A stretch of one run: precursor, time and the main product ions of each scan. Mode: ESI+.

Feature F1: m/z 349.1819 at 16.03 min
73.9835 8
148.0683 8
189.9403 5
250.1802 5
305.8738 6
309.2031 11
309.2456 5
310.8051 6
341.2688 7
347.1919 6
349.1793 100

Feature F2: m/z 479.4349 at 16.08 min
125.1076 13
149.0944 8
181.1461 8
225.0375 8
225.1390 17
232.1329 9
251.2673 9
262.2987 8
321.3323 14
338.7290 8
381.2699 8
421.3647 9
422.1819 10
422.3706 9
423.3671 12
441.1406 8
461.4328 35
462.4261 42
463.4252 8
477.3700 8
477.4170 12
479.4375 100

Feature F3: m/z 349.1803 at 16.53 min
48.9224 5
116.9688 5
152.8114 6
200.2561 5
244.9847 6
261.1429 6
270.0595 6
279.1722 10
280.8275 7
281.9111 5
301.2341 5
325.2718 6
334.9084 6
335.2894 20
345.9395 9
347.1716 6
347.2549 6
349.1832 100

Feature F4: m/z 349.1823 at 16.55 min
109.1065 8
127.8555 6
135.0753 6
205.2012 8
225.8266 6
251.1666 7
274.3382 8
278.8831 7
301.2135 7
302.1780 7
306.2639 6
309.1932 7
312.2526 8
335.2910 7
335.3166 7
344.9257 8
347.2462 7
349.1850 100

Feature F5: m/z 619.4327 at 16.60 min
158.9617 9
193.0224 9
206.0776 12
226.9587 9
232.1272 10
243.1566 9
280.9445 10
374.2148 9
374.2918 9
442.8526 10
458.7753 9
508.9261 11
521.3804 9
537.2696 11
604.5366 8
605.3002 8
616.3285 10
616.5078 10
617.4424 10
617.5629 25
617.8414 8
619.4398 100

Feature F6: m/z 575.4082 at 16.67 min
151.0744 6
158.9653 8
226.1976 4
226.9465 4
273.1921 4
308.2000 6
338.2287 4
346.7840 4
377.8230 4
386.2178 6
441.2830 4
494.2828 6
504.3651 4
517.5061 4
541.9897 7
542.0546 4
549.4801 5
553.3593 5
554.9617 5
560.4417 5
573.3901 7
575.4114 100

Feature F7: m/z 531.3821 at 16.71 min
123.1180 7
133.0888 6
173.0735 6
177.1161 6
200.9782 7
226.9477 7
260.8733 6
298.1646 6
347.0923 6
351.0638 8
394.8716 6
415.2999 6
415.7949 6
420.3487 8
458.2472 6
459.3556 7
466.9456 6
473.9867 6
475.3396 7
517.3485 7
529.3485 7
531.3840 100

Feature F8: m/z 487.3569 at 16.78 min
157.0901 6
158.9641 7
158.9942 7
160.9603 7
203.1337 7
213.0295 7
250.1897 6
265.9606 8
282.9461 6
285.7889 7
301.1306 8
338.7842 7
341.6881 7
358.3540 6
414.3507 8
432.3190 8
479.2480 7
483.8995 6
485.1043 7
485.2290 9
485.2772 11
487.3576 100

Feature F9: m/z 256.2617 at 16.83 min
109.1047 8
116.1075 5
119.0121 7
143.0859 5
175.1168 4
192.0699 7
197.9706 7
216.1848 5
241.1562 5
256.2633 100

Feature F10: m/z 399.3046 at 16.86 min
158.9642 5
177.1664 4
181.8355 5
213.9312 5
238.0320 6
246.1828 8
263.7259 6
293.0146 6
322.2925 5
329.2439 5
330.3026 5
344.6787 5
362.3063 6
379.3105 6
381.3013 4
383.0604 8
391.8753 5
397.1601 4
397.2742 6
397.2978 8
397.3288 3
399.3080 100

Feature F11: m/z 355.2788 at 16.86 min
94.9324 5
101.0392 5
149.0656 5
163.0758 6
173.0735 6
195.1408 5
202.8645 4
233.1868 5
247.9660 6
258.2054 5
275.0708 4
288.9371 5
315.1647 5
317.2351 6
331.0409 4
350.3070 6
353.3036 6
355.2832 100

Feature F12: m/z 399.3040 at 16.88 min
91.1087 5
133.1072 8
149.0729 7
155.8132 5
177.0022 7
179.0710 6
213.9400 7
217.1044 8
285.2176 7
329.2516 6
339.3601 8
344.9930 7
356.1951 6
378.9580 9
382.2897 7
396.3125 6
396.3522 5
397.2442 7
397.3278 9
399.3088 100

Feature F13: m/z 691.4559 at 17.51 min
99.1180 7
124.1184 7
158.9595 7
200.9418 8
211.2010 8
282.2745 7
311.2959 12
313.2638 7
486.9224 7
512.3096 9
515.3865 7
549.4815 32
552.5064 9
554.8792 8
586.9384 7
619.0656 8
636.4390 7
688.4916 7
688.6326 7
689.4830 7
689.6201 7
691.4625 100

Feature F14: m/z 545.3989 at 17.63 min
129.9912 7
173.0743 11
186.1306 7
226.9708 8
229.0596 9
239.9674 8
311.8486 8
316.7249 8
336.9188 9
340.9604 8
391.9974 6
447.2279 7
457.3952 8
502.2894 6
502.6820 7
511.3088 7
512.4571 6
521.6488 6
543.3765 6
543.4556 6
543.5391 7
545.4025 100

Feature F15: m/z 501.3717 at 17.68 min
90.9719 9
108.8676 7
136.9764 6
158.9766 7
184.8889 11
226.9498 8
252.8662 7
265.9541 13
309.7640 7
311.0194 5
325.2217 5
337.2291 6
351.2685 5
360.2820 8
364.3736 6
377.3088 5
400.2140 5
401.1926 5
403.2004 6
471.0700 6
499.3577 8
501.3777 100

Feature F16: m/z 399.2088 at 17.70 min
150.0937 2
156.0390 2
156.1260 2
176.8589 2
203.2470 2
215.9559 2
250.9267 2
281.6985 2
286.7350 2
287.8719 2
297.2882 2
300.3365 2
301.1370 2
335.7867 2
348.8663 3
370.1174 3
376.6979 2
396.2562 2
396.3553 2
397.3298 5
397.4814 2
399.2093 100

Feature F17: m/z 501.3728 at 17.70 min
158.9664 9
201.0596 9
203.0456 8
211.9587 8
215.1461 7
224.1248 6
226.9526 17
243.0694 9
258.1410 7
320.8857 9
362.9237 7
366.8965 6
380.9358 7
399.2035 5
400.2085 9
430.7062 7
442.3203 10
444.3653 7
455.3331 9
472.5568 7
499.3611 17
501.3722 100

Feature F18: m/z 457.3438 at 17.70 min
129.9841 8
200.1434 7
231.0667 7
264.8126 7
285.2338 10
311.0015 7
374.2412 7
394.8945 7
399.2253 13
413.1804 6
420.1193 7
433.8761 7
441.3204 6
448.3474 8
455.2740 7
455.3214 8
455.3918 7
457.3495 100

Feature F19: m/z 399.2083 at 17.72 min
150.1195 3
156.1411 3
181.9508 3
197.9827 3
214.1174 3
224.1459 3
241.0878 3
265.9639 3
284.8108 3
296.2908 3
300.1437 5
302.0432 3
311.2898 4
317.9798 4
321.2712 3
331.2037 4
349.7743 3
383.3018 3
391.1859 3
397.2002 3
397.3260 5
399.2113 100

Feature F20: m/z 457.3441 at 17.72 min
106.9757 5
182.8944 6
195.1741 5
199.0610 6
212.7740 4
230.0455 4
256.0637 6
297.3195 6
306.8878 5
323.1648 5
327.2205 5
344.8781 5
351.2872 5
358.2826 5
360.0366 4
393.1093 5
404.6525 4
433.0685 6
442.1408 5
454.7789 6
455.3865 5
457.3480 100

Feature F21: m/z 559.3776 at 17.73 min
184.8889 7
207.1819 8
218.9145 7
226.9680 10
233.1684 8
266.8768 8
309.3474 8
408.8794 7
419.4796 7
420.9647 7
477.3199 9
514.3509 9
515.4077 9
522.2487 8
522.3033 10
536.1674 7
541.3462 8
555.4592 7
556.8391 7
557.3182 6
557.3808 8
559.3808 100

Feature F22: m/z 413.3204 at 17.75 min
135.0061 6
135.0731 4
146.1253 5
154.0172 4
156.8932 4
282.0500 4
288.9203 6
301.1034 7
301.1275 4
343.3757 4
343.8996 4
346.3844 5
354.9866 4
357.3580 4
371.1604 4
373.1916 4
374.3198 4
375.3131 4
384.3354 4
410.1808 4
411.3443 4
413.3241 100

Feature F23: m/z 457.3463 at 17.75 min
121.9899 12
123.0672 9
158.9643 7
159.0094 6
160.1031 5
161.0110 9
280.0580 5
305.1056 7
340.3030 5
357.0859 6
389.1380 5
436.3763 6
455.2665 6
455.3159 11
455.3969 6
455.7793 9
457.3480 100

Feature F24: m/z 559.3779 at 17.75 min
118.0520 8
135.0037 6
151.1432 6
168.9767 6
226.9439 8
355.1516 6
362.9621 6
388.4786 6
405.1976 6
409.3226 6
444.8698 8
449.3308 7
490.9043 6
513.3723 11
516.2942 6
517.3756 8
517.9960 7
519.3332 7
540.4163 7
557.0275 6
557.4301 6
559.3800 100

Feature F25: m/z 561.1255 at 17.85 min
188.9816 5
189.1294 5
217.1071 6
225.0885 5
281.1680 7
293.1916 5
329.7275 6
371.1754 6
416.7000 6
421.8963 8
427.3447 5
428.9077 6
431.2687 6
494.3362 6
506.3699 7
526.3092 5
542.6343 8
558.4637 6
559.0063 6
559.1311 100
559.3846 39
561.1288 23

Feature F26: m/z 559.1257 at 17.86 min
158.9791 5
174.9400 4
175.0716 5
185.8861 4
226.9526 5
324.9596 4
338.0299 4
360.1988 4
373.0988 5
377.3087 4
401.8705 4
468.9211 4
470.0811 4
519.0377 5
523.7915 4
532.4407 4
534.8177 4
555.3181 5
555.8670 5
556.3295 4
556.3694 4
559.1303 100

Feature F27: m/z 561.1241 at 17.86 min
164.9210 5
281.3047 5
293.2119 6
295.1440 6
350.1241 5
367.9153 6
414.0307 6
421.3116 5
427.2932 5
493.1331 5
499.4292 5
501.4060 6
502.3780 5
523.0220 6
525.6744 7
545.2474 6
558.3987 6
558.4959 8
559.1266 100
559.3835 31
559.5021 6
561.1302 35

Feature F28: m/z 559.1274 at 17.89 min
173.0733 9
212.2285 7
217.1071 9
243.9424 8
300.2610 7
330.8416 7
339.8806 9
344.1245 7
362.9693 9
367.2173 7
384.2453 7
400.1449 8
424.9109 7
463.2623 8
489.7888 10
495.0268 11
496.2498 8
523.2999 7
537.9247 10
556.7921 9
557.4252 10
559.1291 100

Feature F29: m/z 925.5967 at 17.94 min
109.9169 7
226.8179 7
226.9574 7
253.9059 7
281.0046 8
331.2076 7
331.8925 6
362.9320 8
444.1018 8
479.8303 7
524.6032 6
538.9689 7
565.9579 7
677.9797 10
752.0065 7
789.9908 15
921.3958 8
922.0070 100
922.8084 7
923.0178 41
924.0253 18
925.6064 28

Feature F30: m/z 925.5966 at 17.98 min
226.9466 7
227.9587 10
264.2372 7
291.8883 7
335.8716 6
361.2051 7
365.2868 6
439.2044 6
453.9502 6
474.2168 8
565.9794 10
596.4268 8
641.5551 6
659.2391 6
678.0546 7
678.9619 10
753.7113 7
922.0111 100
922.5255 7
923.0074 42
924.0007 8
925.6029 31

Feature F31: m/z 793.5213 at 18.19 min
107.0004 9
126.1240 8
135.0822 9
161.1118 9
251.2360 9
365.1263 13
376.2580 9
379.3089 15
381.2740 13
405.1210 10
427.3098 10
507.5843 9
524.3020 9
599.5892 9
643.9304 10
727.3502 17
773.7250 10
779.8158 9
790.6953 9
791.5324 10
791.7155 12
793.5259 100

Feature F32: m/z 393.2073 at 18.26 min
149.0243 15
167.0238 7
170.9591 7
175.9617 7
176.9810 7
185.8891 9
199.9130 10
209.9385 7
229.9160 9
270.9798 8
313.1540 8
313.1841 7
327.9196 7
331.1823 8
336.0317 10
357.0558 8
359.2141 7
390.2434 8
391.1928 8
391.2181 7
391.2846 8
393.2095 100

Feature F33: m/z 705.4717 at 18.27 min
107.0891 9
158.9266 10
158.9682 12
162.0836 9
195.0047 10
226.9480 14
299.2482 10
306.8637 8
325.2257 13
341.2841 9
445.2377 11
455.2908 9
563.4989 19
564.5028 14
565.5091 10
587.7621 9
614.4725 9
687.6639 11
702.8846 10
703.5933 12
703.6575 10
705.4674 100

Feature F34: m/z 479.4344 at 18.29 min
125.1024 9
131.0258 9
165.1667 10
169.0879 11
173.1206 9
225.1387 20
226.1434 24
305.1890 10
321.3225 23
371.2485 9
415.3250 10
421.3601 18
422.3622 21
426.9729 9
432.1664 11
442.3023 9
455.2695 9
461.4258 57
462.4296 10
463.4323 13
477.2577 18
479.4391 100

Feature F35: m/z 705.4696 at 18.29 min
97.1089 6
123.1224 6
135.1194 6
157.0878 6
176.9943 7
200.9499 6
249.1082 6
338.1438 6
430.9113 6
451.3793 6
459.3000 6
480.0331 6
509.7350 6
563.5024 16
564.5082 7
580.9252 6
581.4723 6
651.8239 6
667.7979 6
669.6633 6
703.4537 8
705.4755 100

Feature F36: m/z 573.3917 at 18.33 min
80.9254 10
122.0998 10
184.8837 9
212.9426 9
223.2055 10
236.9889 10
300.0923 9
367.2710 11
375.1821 9
401.9709 9
438.1868 9
441.3255 10
447.3838 9
453.4580 10
533.0248 9
564.7485 11
566.4335 10
570.3815 9
570.5051 9
571.4475 9
571.5493 10
573.4003 100

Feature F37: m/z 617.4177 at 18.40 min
135.1077 10
147.1133 9
159.1122 8
171.1516 8
183.0936 8
192.1495 8
196.0928 8
217.0961 9
260.8184 9
293.2802 9
305.9703 10
332.0736 8
359.2440 8
366.7407 10
392.2889 8
415.3036 8
425.2716 9
463.9265 8
580.6083 9
615.4588 10
615.4968 24
617.4247 100

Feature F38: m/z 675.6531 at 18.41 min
114.0384 11
121.1011 17
164.1883 10
175.0954 9
197.9786 9
278.2089 10
321.3239 22
421.3571 24
423.3775 9
430.9505 9
474.9443 8
535.4626 10
589.4733 9
615.5607 9
616.5706 9
617.5691 10
655.6180 11
657.6449 17
658.6411 9
672.5090 13
673.6273 15
675.6539 100

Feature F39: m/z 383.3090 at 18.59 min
107.9660 5
120.9893 5
129.9887 4
143.0545 4
183.1069 6
198.0344 5
215.1319 4
225.2078 4
226.9585 4
230.8883 4
238.9722 4
252.8568 5
255.0167 4
309.1791 4
317.0929 4
340.9526 4
357.1191 4
370.1290 5
375.3433 5
381.1431 4
381.3415 4
383.3110 100

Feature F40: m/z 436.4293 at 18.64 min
113.1303 7
129.9864 7
153.0870 6
168.1777 7
268.1362 7
275.7275 8
280.9073 7
283.3109 7
284.7734 7
295.9684 7
301.2878 12
315.3125 15
339.3398 12
357.3519 100
358.3557 20
359.2509 7
359.3570 14
367.9036 7
395.3929 7
413.4031 8
421.3500 14
433.3661 7

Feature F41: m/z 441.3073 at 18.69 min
129.9889 8
195.7809 7
198.1356 10
217.1073 8
265.1371 9
284.1329 8
284.6867 8
308.8927 8
313.2455 8
330.8455 8
338.1365 9
359.3503 10
366.3180 8
372.2501 9
383.3527 10
392.8571 8
420.7078 9
421.3557 9
438.4115 49
439.3166 8
439.4175 29
441.3137 100

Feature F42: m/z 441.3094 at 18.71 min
139.9179 6
153.0602 6
177.1028 6
214.9075 6
237.9857 6
239.9674 6
241.9787 6
286.2840 6
302.8776 6
307.2333 8
359.3523 7
421.3547 9
422.3562 19
435.8317 6
438.2310 7
438.4071 20
439.2580 13
439.2914 10
439.3738 19
439.3833 11
439.4151 10
441.3130 100

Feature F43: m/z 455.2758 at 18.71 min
115.0588 9
129.9934 10
135.1425 9
162.1621 9
173.0708 9
184.8890 9
323.2615 8
345.6660 10
373.1799 9
373.2299 9
381.9627 9
386.2026 9
386.2300 10
393.9899 10
397.3524 13
407.3718 9
450.0017 9
452.8095 12
453.2859 11
453.3287 17
453.4323 9
455.2772 100

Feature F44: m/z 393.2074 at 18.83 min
146.0603 5
149.0340 7
208.2261 5
276.1414 6
279.1128 7
289.8716 7
293.1646 5
299.0829 5
305.2133 5
308.9696 5
322.7787 6
331.1801 6
335.1821 5
337.3172 5
347.3889 6
364.1650 4
374.1996 5
377.3401 5
383.8438 6
391.1783 5
391.2058 9
393.2080 100

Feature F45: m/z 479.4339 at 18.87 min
82.8762 8
118.1127 8
129.9823 12
214.2722 9
225.1412 15
265.9579 8
307.9877 8
321.3227 13
343.3465 8
355.2708 17
374.3193 8
381.2983 8
400.6714 8
405.1659 8
421.3568 18
441.2971 17
442.2964 9
461.4287 44
462.4330 18
477.2926 9
477.4283 12
479.4400 100

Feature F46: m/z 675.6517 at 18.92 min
180.1379 10
205.1986 9
226.9529 12
321.3238 13
322.3283 9
339.9799 11
423.3491 12
423.3777 15
427.3225 9
437.7868 9
474.8926 9
503.3293 9
535.4642 9
538.9181 10
565.3539 10
618.5754 10
657.6279 15
658.6429 10
659.6216 9
673.4627 10
673.6373 13
675.6578 100

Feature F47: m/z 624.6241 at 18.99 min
73.9511 13
224.8709 11
251.1197 10
255.0173 10
261.1242 10
311.2959 34
312.2936 12
313.3047 18
340.3537 39
341.3621 16
359.3666 10
418.9178 11
430.9139 10
470.3108 10
490.8163 12
571.3519 12
598.0463 11
611.9099 11
620.9240 10
621.4346 11
621.9105 15
624.6258 100

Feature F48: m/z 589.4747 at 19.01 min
107.9704 10
129.9799 10
173.0787 48
174.0725 10
230.1393 11
325.2795 19
355.0653 11
373.2300 10
388.3021 12
389.3068 11
398.8285 12
401.3007 10
453.1914 10
455.3035 14
472.4149 10
487.2114 10
551.3253 12
562.5040 10
572.5320 10
586.9709 12
587.4108 100
587.5458 27

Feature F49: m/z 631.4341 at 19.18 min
103.0579 9
173.0808 9
183.2123 11
205.1587 11
226.9442 11
255.0617 9
263.8650 10
281.2584 9
333.2283 9
345.1557 9
385.1748 9
418.3841 11
423.0175 9
430.8806 10
444.3117 9
472.3544 10
486.9171 9
544.4724 11
574.5054 9
627.9055 12
629.5604 18
631.4393 100

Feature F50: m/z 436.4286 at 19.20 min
99.0576 10
101.0813 9
111.0655 9
119.0945 9
149.0316 10
229.9854 10
242.2453 8
254.1820 9
283.2840 14
303.2971 11
315.3026 19
319.2935 14
339.3427 18
340.3572 13
356.9695 10
357.3545 100
358.0156 10
358.3573 35
365.2751 9
375.3722 14
413.4096 11
436.4263 10

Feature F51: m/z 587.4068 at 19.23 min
85.0611 6
173.0751 7
177.1294 7
203.1284 7
217.1074 8
223.0421 7
231.0703 7
233.9748 7
255.1126 7
295.2403 7
310.0132 6
361.2995 7
451.1638 6
468.4522 7
488.3061 6
505.8914 7
521.8947 8
558.9412 6
573.5614 6
584.8610 10
585.4000 7
587.4133 100

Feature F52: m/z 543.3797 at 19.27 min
217.1088 11
220.9365 6
251.1858 7
278.0498 6
405.1174 7
436.1393 6
438.9620 6
441.2894 8
441.3296 6
442.3018 6
460.1108 7
466.3135 6
474.4113 6
489.3048 6
532.8318 7
540.3727 6
540.4643 6
541.2818 7
541.3605 6
541.4227 7
541.8654 7
543.3873 100

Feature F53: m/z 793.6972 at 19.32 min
69.8786 14
98.9474 11
174.0830 11
199.0190 10
207.1877 11
227.9523 10
253.0788 10
364.2827 11
379.3110 14
381.2933 28
382.2931 26
383.2956 14
539.3965 10
541.4221 24
722.6293 10
773.7070 14
773.7808 15
780.4833 10
791.5530 11
791.7281 46
792.0452 11
793.6985 100

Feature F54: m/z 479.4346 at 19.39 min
119.0141 6
125.1091 8
166.9106 6
225.1385 7
226.1410 7
321.3228 21
323.3316 6
327.2675 7
355.2415 7
368.7867 6
382.4033 8
421.3741 13
422.3500 11
423.3884 6
441.2936 7
449.3222 6
461.4262 61
462.4319 21
463.3482 6
463.4199 6
477.4081 9
479.4388 100

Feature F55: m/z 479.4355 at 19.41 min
103.0536 5
133.0862 5
181.0764 5
216.9339 5
225.1405 11
227.1406 5
227.1625 5
256.2545 8
312.2207 5
321.3224 7
326.9070 5
360.2023 5
408.2674 5
421.3573 18
422.3603 12
441.3012 11
459.2266 5
461.4272 40
462.4314 14
476.2744 9
477.4217 5
479.4406 100

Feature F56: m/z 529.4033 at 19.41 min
136.0484 9
144.0919 7
173.0784 7
192.9889 8
195.0599 7
205.0785 8
309.0137 6
376.2615 7
395.0329 6
402.0298 6
413.2249 8
471.2510 7
477.0193 9
509.4930 9
512.4105 7
513.4498 8
518.5975 9
526.2962 8
527.2709 9
527.2999 8
527.3834 13
529.4061 100

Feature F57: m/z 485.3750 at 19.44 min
113.1072 8
134.9989 8
190.1269 8
197.1196 7
275.9261 10
309.0357 9
317.9725 8
334.1294 8
342.9254 7
367.8962 10
373.1949 7
386.4056 7
388.9058 8
423.2666 7
428.1370 10
441.3134 9
464.4194 10
465.1531 7
482.2949 11
483.3661 8
483.4448 7
485.3768 100

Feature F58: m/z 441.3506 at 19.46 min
124.9710 6
155.0462 6
163.9995 7
192.2129 7
217.0659 6
223.2081 7
254.1435 10
273.9163 7
317.1745 7
321.7635 8
342.2365 7
357.1440 7
363.2156 6
421.3564 12
434.2039 8
438.2315 6
438.4037 12
439.2457 7
439.3201 6
439.3737 16
439.4201 21
441.3538 100

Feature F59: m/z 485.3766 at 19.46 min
178.0468 7
217.0601 8
294.1976 7
337.1303 7
339.8804 8
369.2795 8
382.7328 7
399.0943 7
410.9423 7
411.3257 7
416.9679 6
427.2849 9
438.2278 7
441.2890 7
449.8239 6
475.4299 7
477.0196 7
483.1117 6
483.3087 13
483.3917 8
483.7987 8
485.3773 100

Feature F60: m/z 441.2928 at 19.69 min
110.0650 8
144.9893 8
195.0684 8
238.0011 7
246.8669 8
283.9884 11
338.1288 7
357.1607 7
358.3579 8
371.1638 13
372.1379 8
372.1494 7
383.3082 7
385.2564 10
397.8901 7
421.4629 7
423.3665 12
438.4012 15
438.4988 7
439.2342 9
439.4137 9
441.2945 100

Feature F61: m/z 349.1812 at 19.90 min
123.0959 6
135.9489 6
136.1184 8
145.9594 6
258.8936 6
269.1481 6
288.9677 5
289.1132 5
307.1741 7
323.0220 6
324.0459 5
325.1682 5
333.1774 5
346.3141 5
349.1825 100

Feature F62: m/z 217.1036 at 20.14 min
110.8788 5
142.9737 5
146.9564 4
153.0699 5
156.8956 6
157.0477 6
160.9502 5
166.9773 5
170.9511 6
171.9831 4
172.1868 5
179.9535 5
190.0145 5
191.0090 7
205.0473 6
214.9156 4
217.1051 100

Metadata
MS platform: maXis
Run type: blank
Title: Lichen isolates
Accession: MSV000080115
